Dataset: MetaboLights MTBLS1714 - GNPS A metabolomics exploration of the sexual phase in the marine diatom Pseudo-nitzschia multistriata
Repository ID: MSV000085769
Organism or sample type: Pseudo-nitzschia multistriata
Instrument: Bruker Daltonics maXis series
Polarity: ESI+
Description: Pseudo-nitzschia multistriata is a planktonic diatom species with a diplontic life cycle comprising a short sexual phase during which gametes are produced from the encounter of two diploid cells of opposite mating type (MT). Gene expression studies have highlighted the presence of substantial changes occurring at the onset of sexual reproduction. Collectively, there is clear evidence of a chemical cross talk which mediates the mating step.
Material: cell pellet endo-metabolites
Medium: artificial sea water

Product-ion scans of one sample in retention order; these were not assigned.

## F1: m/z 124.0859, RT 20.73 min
s (30-100%) at m/z 122.0964, 124.0869.
w (0-5%) at m/z 82.0650, 83.0600, 106.0654.

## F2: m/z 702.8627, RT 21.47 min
s (30-100%) at m/z 226.9513.
m (5-30%) at m/z 90.9764, 158.9650, 294.9387, 362.9254, 430.9138.

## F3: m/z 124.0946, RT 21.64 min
s (30-100%) at m/z 122.0961.
m (5-30%) at m/z 82.0653, 83.0600, 106.0650.

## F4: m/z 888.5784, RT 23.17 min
s (30-100%) at m/z 503.2432, 591.2593, 592.2615, 609.2684.
m (5-30%) at m/z 415.1906, 420.2293, 421.2361, 429.2069, 430.2141, 444.2290, 457.2365, 458.2445, 459.2159, 460.2220, 461.1964, 462.2026, 472.2236, 475.2110, 476.2173, 477.2256, 485.2337, 486.2032, 486.2371, 488.2179, 489.2271, 500.2189, 504.2465, 515.2426, 531.2382, 559.2322, 593.2635, 608.2606, 610.2716, 869.5563, 870.5601, 888.5684.

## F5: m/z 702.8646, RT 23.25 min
s (30-100%) at m/z 90.9767, 226.9515.
m (5-30%) at m/z 158.9641, 294.9392, 362.9261, 430.9138.

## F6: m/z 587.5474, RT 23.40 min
s (30-100%) at m/z 587.5479.
w (0-5%) at m/z 226.9522.

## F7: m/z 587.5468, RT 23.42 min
s (30-100%) at m/z 587.5475.
w (0-5%) at m/z 226.9518, 265.9617.

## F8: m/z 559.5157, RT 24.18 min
s (30-100%) at m/z 559.5156.

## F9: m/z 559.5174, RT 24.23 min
s (30-100%) at m/z 559.5148.

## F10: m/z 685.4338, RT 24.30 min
s (30-100%) at m/z 685.4336.

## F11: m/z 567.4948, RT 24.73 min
s (30-100%) at m/z 226.9512.
m (5-30%) at m/z 90.9766, 158.9642, 362.9240, 567.4954.

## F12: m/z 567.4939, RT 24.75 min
s (30-100%) at m/z 226.9511.
m (5-30%) at m/z 90.9765, 158.9641, 227.9549, 567.4954.

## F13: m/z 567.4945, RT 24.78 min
s (30-100%) at m/z 226.9511.
m (5-30%) at m/z 90.9763, 158.9637, 567.4944.
w (0-5%) at m/z 362.9248.

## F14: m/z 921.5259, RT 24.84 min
s (30-100%) at m/z 625.2195, 626.2228, 627.2162, 643.2289.
m (5-30%) at m/z 464.1759, 493.1769, 521.1725, 522.1805, 523.1870, 537.2034, 538.2077, 565.1983, 628.2224, 642.2186, 644.2326, 645.2288, 903.5139, 904.5184, 905.5198, 921.5272.

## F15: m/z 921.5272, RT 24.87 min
s (30-100%) at m/z 625.2194, 626.2228, 627.2173, 643.2291.
m (5-30%) at m/z 483.2141, 487.2116, 493.1753, 494.1842, 507.1576, 509.1729, 519.1940, 522.1777, 523.1823, 537.2029, 538.2049, 539.2055, 593.1910, 628.2213, 641.2135, 642.2225, 644.2296, 645.2253, 903.5170, 904.5188, 905.5199, 921.5236.
w (0-5%) at m/z 465.1781, 471.2157, 495.1571, 504.1711, 521.1707.

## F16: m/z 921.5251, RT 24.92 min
s (30-100%) at m/z 625.2196, 626.2227, 627.2172, 643.2297.
m (5-30%) at m/z 483.2159, 493.1753, 522.1791, 537.2041, 539.2025, 628.2214, 642.2237, 644.2318, 645.2283, 903.5147, 904.5168, 905.5181, 921.5255.
w (0-5%) at m/z 442.2142, 456.2253, 463.1659, 464.1731, 465.1783, 478.1907, 495.1558, 496.1638, 507.1551, 509.1722, 519.1908, 520.1632, 521.1710, 523.1888, 524.1769, 538.2069, 565.1991, 641.2103, 646.2306.

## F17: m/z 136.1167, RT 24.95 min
s (30-100%) at m/z 77.0385, 79.0545, 120.0809, 121.0883, 134.0968.

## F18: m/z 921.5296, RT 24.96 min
s (30-100%) at m/z 625.2202, 626.2227, 627.2173, 643.2296.
m (5-30%) at m/z 487.2103, 493.1782, 494.1833, 495.1562, 496.1643, 507.1575, 509.1713, 519.1931, 521.1681, 522.1785, 523.1878, 537.2042, 538.2076, 539.2004, 628.2195, 642.2231, 644.2303, 645.2280, 903.5166, 904.5161, 905.5139, 921.5282.
w (0-5%) at m/z 456.2283, 464.1753, 468.1950, 478.1889, 483.2169, 485.2322, 505.1750, 520.1648, 646.2361, 906.5164.

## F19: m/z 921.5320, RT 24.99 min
s (30-100%) at m/z 625.2200, 626.2232, 627.2186, 643.2300.
m (5-30%) at m/z 464.1737, 493.1778, 495.1594, 509.1723, 522.1790, 523.1848, 537.2053, 538.2083, 628.2223, 642.2225, 644.2323, 645.2305, 903.5176, 904.5189, 905.5171, 921.5268.
w (0-5%) at m/z 413.1746, 478.1886, 483.2158, 487.2112, 491.2002, 494.1815, 496.1627, 499.2111, 506.1853, 507.1550, 513.2266, 514.2310, 519.1951, 520.1636, 593.1943, 646.2325.

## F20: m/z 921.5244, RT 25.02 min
s (30-100%) at m/z 625.2212, 626.2238, 627.2197, 643.2300.
m (5-30%) at m/z 495.1592, 507.1578, 509.1692, 519.1951, 522.1806, 523.1855, 524.1837, 537.2039, 538.2073, 628.2234, 642.2217, 644.2344, 645.2274, 903.5186, 904.5197, 905.5172, 921.5278.
w (0-5%) at m/z 440.1985, 463.1660, 464.1754, 475.2104, 483.2153, 484.2213, 487.2101, 493.1782, 494.1847, 496.1646, 499.2121, 510.1785, 521.1700, 539.2051, 646.2322.

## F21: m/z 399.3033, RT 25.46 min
s (30-100%) at m/z 399.3078.
m (5-30%) at m/z 90.9769, 129.9878.

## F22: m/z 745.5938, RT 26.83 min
s (30-100%) at m/z 745.5942.
w (0-5%) at m/z 743.5775.

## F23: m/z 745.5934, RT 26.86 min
s (30-100%) at m/z 745.5921.
w (0-5%) at m/z 744.5803.

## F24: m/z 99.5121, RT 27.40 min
s (30-100%) at m/z 72.9369, 77.9985, 87.0038, 88.0039.
m (5-30%) at m/z 55.9342, 57.9347, 59.9299, 74.9369, 78.9988, 79.9962, 81.9374, 82.9964, 83.9964, 89.0020, 96.0092, 97.0094, 98.0067.
w (0-5%) at m/z 68.9931.

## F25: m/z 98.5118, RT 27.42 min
s (30-100%) at m/z 72.9369, 77.9985, 87.0037.
m (5-30%) at m/z 55.9342, 57.9346, 78.9988, 81.9373, 82.9964, 88.0041, 96.0094, 97.0093.
w (0-5%) at m/z 59.9301, 68.9938, 86.0060, 90.9478.

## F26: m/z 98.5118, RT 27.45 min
s (30-100%) at m/z 77.9984, 87.0037.
m (5-30%) at m/z 68.9933, 72.9369, 78.9987, 81.9370, 82.9963, 88.0039, 96.0090, 97.0094.
w (0-5%) at m/z 55.9342, 86.0061, 89.0016, 96.9995.

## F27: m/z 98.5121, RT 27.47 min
s (30-100%) at m/z 72.9369, 77.9985, 87.0039.
m (5-30%) at m/z 68.9932, 81.9371, 82.9964, 88.0041, 96.0094, 97.0096.
w (0-5%) at m/z 55.9342, 78.9990, 86.0062, 96.9995.

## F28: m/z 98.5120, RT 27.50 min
s (30-100%) at m/z 77.9985, 87.0039.
m (5-30%) at m/z 55.9341, 68.9935, 72.9371, 81.9371, 82.9965, 88.0042, 96.0092, 97.0095.
w (0-5%) at m/z 78.9990, 86.0062, 96.9994.

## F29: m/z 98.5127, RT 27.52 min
s (30-100%) at m/z 77.9987, 87.0040.
m (5-30%) at m/z 68.9935, 72.9370, 81.9374, 82.9965, 88.0042, 96.0094.
w (0-5%) at m/z 55.9345, 78.9992, 86.0064, 96.9998, 97.0095.

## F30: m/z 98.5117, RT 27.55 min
s (30-100%) at m/z 77.9988, 87.0041.
m (5-30%) at m/z 68.9935, 72.9372, 81.9377, 82.9967, 86.0064, 88.0045, 96.0096.
w (0-5%) at m/z 55.9345, 78.9990, 97.0000.

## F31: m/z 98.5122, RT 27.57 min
s (30-100%) at m/z 77.9988, 87.0041.
m (5-30%) at m/z 68.9936, 72.9372, 81.9375, 82.9967, 88.0045, 96.0096.
w (0-5%) at m/z 55.9344, 86.0065, 90.9482, 97.0002.

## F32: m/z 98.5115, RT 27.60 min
s (30-100%) at m/z 77.9986, 87.0040.
m (5-30%) at m/z 68.9934, 72.9370, 81.9374, 82.9965, 96.0094.
w (0-5%) at m/z 55.9342, 77.0011, 86.0065, 88.0042, 96.9999.

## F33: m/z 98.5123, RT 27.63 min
s (30-100%) at m/z 77.9987, 87.0040.
m (5-30%) at m/z 68.9935, 72.9370, 81.9375, 82.9966, 96.0094.
w (0-5%) at m/z 55.9343, 77.0012, 86.0063, 88.0046, 96.9998, 97.0096.

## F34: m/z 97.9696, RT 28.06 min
s (30-100%) at m/z 72.9372, 87.0040.
m (5-30%) at m/z 55.9346, 77.9986, 81.9376, 82.9966, 86.0066, 96.0093.
w (0-5%) at m/z 68.9928.
